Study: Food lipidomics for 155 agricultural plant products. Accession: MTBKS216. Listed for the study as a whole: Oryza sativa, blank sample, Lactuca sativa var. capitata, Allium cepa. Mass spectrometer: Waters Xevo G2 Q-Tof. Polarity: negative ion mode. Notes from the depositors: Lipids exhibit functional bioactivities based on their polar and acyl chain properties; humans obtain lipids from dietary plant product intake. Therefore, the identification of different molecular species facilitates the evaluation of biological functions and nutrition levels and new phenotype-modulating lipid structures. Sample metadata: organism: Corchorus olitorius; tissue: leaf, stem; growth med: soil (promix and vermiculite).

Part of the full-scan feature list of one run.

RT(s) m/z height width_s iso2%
862 220.845 2.0e2 2 -
863 322.714 3.9e2 2 -
863 276.743 2.0e2 5 -
863 134.869 2.7e2 2 -
863 101.934 2.3e2 1 -
863 107.028 2.0e2 4 -
864 144.881 2.1e2 3 -
864 221.840 5.6e2 3 -
864 263.891 2.0e2 4 -
864 180.838 5.7e2 3 -
864 257.818 4.1e2 3 -
864 298.996 2.9e2 1 -
864 320.712 3.2e2 2 -
864 167.877 2.0e2 2 -
865 127.871 3.9e2 2 -
865 162.841 3.4e2 4 -
865 320.722 2.9e2 2 -
865 137.009 2.0e2 4 -
865 142.882 2.5e2 2 -
865 341.056 2.3e2 2 -
865 187.865 2.6e2 3 -
866 187.861 3.4e2 3 -
866 189.860 2.6e2 2 -
866 245.897 2.4e2 2 -
866 219.842 4.6e2 2 -
866 243.898 3.8e2 6 -
866 110.045 2.1e2 2 -
866 199.804 4.0e2 3 -
866 100.933 2.8e2 3 -
866 132.866 2.7e2 3 -
868 136.052 3.1e2 2 -
868 144.883 2.4e2 2 -
868 178.979 2.4e2 3 -
868 303.939 1.9e2 2 -
868 168.886 2.7e2 2 -
868 123.057 2.2e2 2 -
869 257.824 2.8e2 1 -
869 107.024 2.3e2 3 -
